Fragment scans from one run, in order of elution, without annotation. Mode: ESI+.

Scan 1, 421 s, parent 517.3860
123.039 <100>  96.090 <96>  294.313 <92>  123.117 <87>  199.106 <84>  184.071 <83>  348.920 <83>  384.837 <80>  306.217 <79>  433.270 <76>  511.385 <76>  514.410 <76>  251.087 <72>  479.360 <72>  107.970 <70>  253.154 <70>  237.146 <69>  370.278 <69>  255.149 <68>  367.019 <66>  376.898 <66>  434.352 <66>  473.361 <65>  432.330 <63>  471.311 <61>  335.841 <59>  355.137 <59>  416.115 <59>  459.334 <59>  291.126 <58>  306.039 <58>  430.325 <58>  115.075 <56>  383.113 <55>  462.312 <54>  245.190 <52>

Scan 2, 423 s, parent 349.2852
179.142 <100>  180.146 <29>  293.209 <19>  123.080 <15>  109.064 <12>  111.077 <9>  109.102 <9>  93.070 <8>  275.199 <6>  204.141 <6>  95.084 <5>  332.259 <5>  137.094 <5>  293.148 <5>  153.066 <5>  187.105 <5>  313.241 <5>  163.114 <5>  181.115 <5>  121.102 <5>  157.105 <4>  167.150 <4>  91.052 <4>  119.085 <4>  122.072 <4>  107.079 <4>  161.099 <4>  147.116 <4>  296.929 <4>  133.098 <4>  151.110 <4>  193.159 <4>  124.083 <4>  105.067 <4>  152.011 <4>  221.932 <4>

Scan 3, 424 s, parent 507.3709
104.105 <100>  184.072 <83>  505.263 <23>  124.998 <21>  181.030 <21>  240.096 <15>  319.187 <14>  492.391 <12>  223.078 <12>  460.356 <12>  189.160 <11>  277.183 <11>  178.139 <11>  305.245 <11>  428.303 <11>  142.030 <10>  451.302 <10>  505.326 <10>  379.257 <10>  188.917 <10>  384.824 <10>  378.831 <10>  50.924 <9>  105.112 <9>  285.105 <9>  225.080 <9>  193.083 <9>  475.314 <9>  376.024 <9>  277.220 <9>  391.245 <9>  183.050 <8>  234.114 <8>  465.177 <8>  166.061 <8>  212.918 <8>

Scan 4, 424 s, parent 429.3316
311.297 <100>  320.885 <76>  258.875 <71>  337.168 <69>  255.123 <67>  184.084 <65>  153.056 <60>  367.006 <60>  369.186 <57>  412.245 <55>  387.256 <47>  211.891 <45>  371.150 <45>  302.906 <44>  350.273 <44>  427.282 <43>  226.911 <41>  211.981 <40>  345.263 <40>  299.187 <39>  411.240 <38>  132.955 <37>  371.239 <37>  319.155 <35>  424.075 <32>  274.892 <31>  369.263 <23>  179.144 <19>

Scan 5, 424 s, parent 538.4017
184.074 <100>  423.256 <21>  210.087 <20>  330.188 <20>  336.171 <18>  253.172 <16>  123.121 <16>  235.151 <16>  536.362 <16>  165.049 <16>  200.098 <16>  366.305 <16>  305.175 <15>  376.866 <15>  355.224 <15>  221.112 <14>  253.048 <14>  364.137 <14>  185.075 <14>  201.017 <14>  297.228 <14>  183.062 <14>  104.105 <13>  124.998 <13>  354.937 <13>  479.323 <13>  300.969 <13>  470.165 <13>  479.362 <13>  225.077 <13>  536.403 <13>  361.249 <12>  207.147 <11>  275.265 <11>  323.156 <11>  387.326 <11>

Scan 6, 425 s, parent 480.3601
308.330 <100>  309.334 <47>  326.340 <22>  155.010 <18>  104.105 <14>  173.017 <13>  376.306 <10>  175.034 <9>  256.900 <9>  329.083 <9>  181.080 <8>  327.339 <8>  411.878 <8>  107.970 <8>  177.091 <8>  375.195 <8>  184.071 <7>  405.236 <7>  142.022 <7>  462.330 <7>  376.422 <7>  419.298 <7>  291.237 <7>  359.171 <7>  361.196 <7>  399.870 <7>  418.304 <7>  310.349 <7>  339.379 <7>  310.323 <6>  178.160 <6>  309.134 <6>  419.269 <6>  436.144 <6>  139.985 <6>  308.382 <6>

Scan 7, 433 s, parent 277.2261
121.100 <100>  135.115 <67>  149.130 <48>  107.085 <47>  105.069 <40>  91.052 <38>  163.149 <38>  109.102 <35>  133.097 <27>  117.069 <27>  93.068 <26>  171.115 <26>  119.085 <25>  147.117 <23>  135.079 <22>  118.072 <20>  94.071 <19>  107.047 <18>  149.097 <17>  188.146 <17>  106.071 <17>  145.099 <16>  96.086 <16>  92.058 <16>  173.128 <16>  176.142 <16>  222.161 <16>  155.054 <16>  193.122 <16>  54.014 <15>  147.083 <15>  119.013 <14>  161.130 <14>  231.173 <14>  110.102 <14>  175.150 <14>

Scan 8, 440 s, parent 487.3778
367.195 <100>  368.202 <15>  385.206 <11>  290.056 <8>  177.078 <8>  375.142 <8>  150.104 <7>  225.119 <7>  152.009 <7>  129.094 <7>  270.230 <7>  351.191 <6>  403.348 <6>  303.072 <6>  158.960 <6>  183.103 <6>  215.885 <6>  389.304 <6>  277.107 <6>  337.154 <6>  330.898 <6>  321.189 <6>  179.030 <5>  227.154 <5>  232.070 <5>  293.135 <5>  237.072 <5>  252.128 <5>  293.217 <5>  369.188 <5>  359.153 <5>  367.722 <5>  446.265 <5>  140.012 <5>  150.128 <5>  371.193 <5>

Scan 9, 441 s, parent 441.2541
121.100 <100>  195.133 <97>  203.176 <97>  367.186 <95>  135.117 <90>  354.847 <89>  192.147 <86>  151.107 <85>  377.032 <82>  320.190 <81>  107.968 <77>  145.096 <77>  320.892 <77>  294.128 <75>  181.078 <73>  327.165 <73>  183.095 <66>  233.120 <62>  261.121 <62>  368.191 <60>  439.238 <59>  188.111 <58>  329.105 <58>  279.165 <56>  119.082 <53>  255.088 <52>  253.156 <51>  327.803 <51>  331.119 <51>  291.162 <48>  362.843 <47>  207.095 <40>  370.457 <32>

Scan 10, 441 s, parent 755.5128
353.206 <100>  425.272 <32>  354.211 <23>  441.250 <16>  428.279 <14>  356.213 <14>  351.138 <13>  691.154 <13>  559.359 <13>  426.272 <13>  403.290 <12>  350.181 <12>  355.215 <12>  293.227 <11>  353.155 <11>  422.299 <11>  662.277 <11>  737.314 <11>  349.150 <11>  379.246 <11>  592.768 <11>  649.180 <10>  388.868 <10>  437.313 <10>  447.914 <10>  504.164 <10>  133.983 <9>  503.815 <9>  404.292 <9>  646.187 <9>  426.316 <9>  556.224 <9>  694.769 <9>  427.270 <8>  550.867 <8>  623.175 <8>

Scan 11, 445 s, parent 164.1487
135.103 <100>  134.096 <47>  103.054 <33>  107.070 <21>  120.083 <21>  149.116 <18>  150.119 <18>  119.061 <17>  106.062 <17>  115.054 <16>  149.067 <14>  160.096 <14>  148.114 <13>

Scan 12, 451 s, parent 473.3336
341.178 <100>  303.232 <12>  359.191 <12>  342.175 <11>  123.116 <9>  360.189 <9>  121.098 <9>  159.118 <8>  147.116 <8>  177.128 <8>  267.207 <8>  304.234 <8>  145.107 <7>  161.133 <7>  471.317 <6>  213.172 <6>  107.084 <6>  261.178 <6>  345.169 <6>  143.087 <6>  163.104 <6>  222.161 <6>  175.150 <6>  119.085 <5>  133.098 <5>  163.137 <5>  110.102 <5>  199.146 <5>  165.166 <5>  190.125 <5>  169.093 <5>  343.182 <5>  149.131 <5>  190.158 <5>  356.894 <5>  129.072 <5>

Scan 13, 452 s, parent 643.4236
341.179 <100>  342.180 <33>  359.181 <19>  584.177 <10>  244.997 <9>  341.241 <8>  360.198 <8>  438.247 <8>  477.141 <8>  581.313 <8>  382.207 <8>  277.165 <8>  339.153 <8>  343.182 <8>  362.201 <7>  343.861 <7>  347.202 <7>  627.383 <7>  426.150 <7>  437.186 <7>  561.425 <7>  482.778 <7>  123.040 <6>  375.232 <6>  294.949 <6>  326.210 <6>  121.085 <6>  439.189 <6>  555.250 <6>  485.954 <6>  534.168 <6>  224.103 <5>  319.220 <5>  501.123 <5>  489.162 <5>  510.293 <5>

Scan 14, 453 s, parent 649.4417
347.195 <100>  348.202 <45>  635.334 <30>  575.305 <23>  540.109 <15>  118.075 <15>  557.294 <14>  349.195 <14>  593.310 <14>  346.182 <13>  387.207 <13>  105.071 <13>  409.182 <13>  349.155 <12>  386.236 <12>  159.071 <12>  221.116 <12>  326.199 <12>  397.238 <11>  537.195 <11>  119.085 <11>  609.353 <11>  235.131 <10>  325.111 <10>  386.851 <10>  207.133 <10>  221.092 <10>  394.098 <10>  549.334 <10>  167.094 <10>  445.233 <10>  647.511 <10>  513.319 <9>  647.475 <9>  323.201 <9>  363.152 <9>

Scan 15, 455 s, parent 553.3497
211.146 <100>  237.161 <72>  145.099 <67>  209.129 <66>  119.086 <57>  143.084 <49>  169.098 <48>  157.099 <42>  223.146 <42>  196.124 <39>  197.131 <38>  285.159 <38>  235.149 <35>  277.192 <33>  182.107 <32>  319.205 <30>  181.100 <29>  121.100 <29>  217.123 <29>  213.087 <29>  236.156 <28>  195.118 <28>  229.086 <27>  535.324 <27>  287.181 <27>  173.135 <26>  93.067 <26>  171.113 <26>  275.180 <25>  249.164 <25>  227.104 <25>  185.097 <24>  211.106 <22>  283.167 <22>  173.095 <22>  353.167 <22>

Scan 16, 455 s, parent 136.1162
121.087 <100>  134.094 <25>  120.079 <16>  108.079 <16>  104.048 <15>  117.056 <12>  106.066 <12>  122.092 <12>  119.067 <10>  133.086 <10>  115.056 <9>  128.038 <9>

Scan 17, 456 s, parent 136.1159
121.087 <100>  120.078 <55>  136.112 <27>  134.095 <25>  106.062 <23>  108.075 <18>  122.094 <15>  124.072 <14>  104.048 <13>  117.069 <13>  92.022 <6>  122.021 <5>

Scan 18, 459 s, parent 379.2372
179.143 <100>  180.149 <38>  95.086 <12>  149.026 <12>  161.029 <11>  317.257 <11>  303.236 <11>  312.912 <11>  231.210 <10>  109.065 <10>  135.078 <10>  149.096 <10>  151.081 <10>  213.003 <10>  225.069 <9>  119.087 <9>  282.889 <9>  189.169 <9>  194.162 <9>  123.082 <9>  147.115 <9>  293.204 <9>  207.076 <8>  253.870 <8>  256.888 <8>  149.128 <8>  193.153 <8>  331.294 <8>  150.104 <8>  223.112 <8>  341.176 <8>  360.294 <8>  377.304 <8>  216.067 <7>  318.183 <7>  167.142 <7>

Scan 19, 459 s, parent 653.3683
337.267 <100>  338.278 <25>  575.310 <20>  636.349 <20>  339.278 <18>  635.329 <16>  558.302 <15>  576.322 <14>  550.169 <13>  249.155 <13>  531.349 <13>  115.073 <12>  225.162 <12>  501.274 <12>  591.370 <11>  223.148 <11>  472.247 <11>  337.100 <10>  433.241 <10>  609.344 <10>  219.214 <10>  429.855 <10>  307.165 <9>  343.853 <9>  498.244 <9>  510.446 <9>  593.353 <9>  449.264 <9>  221.151 <9>  397.218 <9>  335.243 <9>  468.103 <9>  547.306 <9>  231.120 <8>  243.942 <8>  254.016 <8>

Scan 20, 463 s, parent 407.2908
295.155 <100>  281.177 <41>  109.104 <28>  349.148 <24>  405.230 <24>  282.176 <22>  203.143 <22>  111.080 <21>  169.049 <21>  349.289 <21>  91.054 <20>  132.051 <20>  149.016 <20>  186.146 <20>  339.227 <20>  307.078 <19>  297.160 <18>  135.004 <17>  360.219 <17>  241.110 <16>  323.211 <16>  173.134 <15>  325.200 <15>  274.995 <15>  297.099 <15>  198.944 <14>  243.064 <14>  201.162 <14>  321.132 <13>  107.966 <13>  123.044 <13>  320.181 <13>  133.981 <12>  303.146 <12>  295.260 <11>  298.954 <11>

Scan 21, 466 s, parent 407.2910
281.173 <100>  149.023 <59>  228.106 <47>  259.131 <46>  293.175 <46>  251.077 <45>  118.928 <45>  263.087 <39>  348.302 <36>  289.209 <35>  288.895 <34>  224.167 <34>  177.094 <32>  348.176 <32>  222.122 <31>  295.148 <31>  292.893 <30>  301.923 <29>  391.249 <29>  179.069 <29>  307.209 <29>  347.263 <26>  123.039 <25>  203.099 <25>  161.026 <25>  169.082 <25>  311.181 <25>  301.204 <24>  170.054 <24>  343.191 <24>  210.110 <22>  337.885 <22>  338.273 <21>  202.915 <20>  307.139 <20>  169.039 <19>

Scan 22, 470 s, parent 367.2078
133.098 <100>  191.039 <73>  119.084 <68>  175.150 <59>  209.051 <51>  205.086 <46>  147.117 <45>  197.048 <43>  167.072 <41>  145.034 <41>  227.142 <41>  215.060 <40>  277.111 <40>  104.999 <39>  131.021 <39>  231.070 <38>  287.131 <38>  139.005 <37>  93.074 <36>  169.053 <36>  233.144 <36>  237.082 <36>  259.104 <36>  97.967 <36>  175.105 <36>  222.059 <36>  227.059 <36>  121.098 <35>  142.022 <35>  250.119 <35>  348.179 <35>  321.133 <35>  115.057 <34>  134.948 <34>  155.066 <34>  349.194 <34>

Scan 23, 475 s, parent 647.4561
343.194 <100>  361.203 <33>  344.197 <20>  327.217 <10>  223.151 <7>  295.180 <6>  322.692 <6>  485.255 <6>  413.985 <6>  119.082 <6>  362.245 <5>  149.057 <5>  203.102 <5>  529.128 <5>  161.062 <5>  233.123 <5>  342.025 <5>  362.212 <5>  211.150 <5>  447.266 <5>  589.367 <5>  645.419 <5>  262.255 <5>  145.108 <5>  430.254 <5>  161.024 <4>  253.109 <4>  288.182 <4>  570.352 <4>  375.219 <4>  403.217 <4>  644.477 <4>  371.389 <4>  411.862 <4>  317.139 <4>  345.197 <4>

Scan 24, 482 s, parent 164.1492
135.102 <100>  134.096 <91>  120.079 <40>  148.107 <40>  147.093 <30>  136.104 <26>  109.102 <25>  145.106 <25>  119.064 <23>  149.116 <23>  146.100 <22>  138.132 <18>  107.071 <5>

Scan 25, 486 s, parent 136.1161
121.087 <100>  134.095 <40>  120.079 <36>  136.112 <22>  106.062 <15>  93.063 <13>  122.087 <13>  105.057 <12>  124.076 <12>  118.063 <11>  108.075 <11>  119.068 <10>  94.073 <10>  108.927 <5>

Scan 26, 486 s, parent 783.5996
403.283 <100>  404.297 <38>  268.127 <22>  728.779 <19>  399.114 <18>  401.316 <17>  430.245 <17>  399.297 <16>  385.273 <16>  242.926 <16>  356.822 <16>  779.489 <16>  295.108 <14>  611.790 <14>  337.099 <14>  553.270 <14>  407.271 <13>  429.276 <13>  781.391 <13>  538.826 <12>  762.365 <12>  386.278 <12>  490.829 <12>  407.338 <11>  448.251 <11>  337.146 <11>  405.286 <11>  226.953 <10>  644.452 <10>  598.786 <10>  261.971 <8>  397.275 <8>  494.978 <8>  498.486 <8>  405.413 <7>  428.246 <7>

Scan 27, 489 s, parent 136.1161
121.087 <100>  106.063 <50>  136.112 <39>  120.080 <39>  122.091 <35>  134.096 <25>  94.946 <13>  107.064 <13>  124.074 <12>  118.061 <12>  105.055 <11>  117.058 <11>  133.072 <11>  121.051 <11>  132.085 <10>  103.049 <9>  121.137 <7>

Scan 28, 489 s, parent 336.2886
336.284 <100>  224.156 <72>  205.152 <62>  285.159 <60>  225.116 <55>  320.172 <55>  213.057 <54>  277.173 <50>  196.135 <49>  187.129 <47>  178.133 <44>  131.003 <41>  279.155 <41>  221.109 <40>  311.223 <40>  195.066 <39>  317.227 <37>  334.193 <36>  191.111 <35>  263.164 <33>  282.216 <31>  167.016 <30>  246.906 <29>  206.148 <21>

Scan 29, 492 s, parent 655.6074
339.285 <100>  337.268 <28>  340.284 <25>  245.096 <23>  330.250 <22>  339.130 <21>  255.123 <21>  429.329 <20>  438.850 <19>  223.090 <18>  158.963 <17>  314.045 <17>  323.174 <16>  364.897 <16>  581.229 <16>  199.106 <16>  367.204 <15>  446.828 <14>  340.840 <13>  197.111 <13>  364.236 <13>  366.252 <12>  393.145 <12>  411.886 <12>  653.339 <12>  271.130 <12>  291.142 <12>  562.195 <12>  574.760 <12>  351.228 <11>  636.645 <11>  212.053 <10>  653.431 <10>  362.927 <10>  278.899 <10>  312.960 <9>

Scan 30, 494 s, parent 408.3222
250.179 <100>  108.041 <28>  123.064 <26>  122.058 <26>  192.138 <23>  206.151 <21>  251.197 <21>  164.109 <19>  221.175 <17>  177.124 <16>  136.074 <16>  165.103 <16>  94.018 <16>  150.086 <16>  111.042 <15>  151.093 <15>  244.923 <15>  266.172 <15>  363.209 <14>  268.973 <13>  242.924 <12>  248.165 <12>  341.161 <12>  251.178 <12>  252.189 <11>  109.050 <10>  137.081 <10>  206.112 <10>  392.197 <10>  281.182 <9>  357.226 <9>  360.291 <9>  391.184 <9>  178.117 <8>  375.309 <8>  55.924 <7>

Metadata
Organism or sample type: Acropora yongei
Mass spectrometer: maXis
Sample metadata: extract: 70% methanol; method: C18 UPLC, positive ESI, maXis Q-TOF; material: coral tissue extract
Dataset: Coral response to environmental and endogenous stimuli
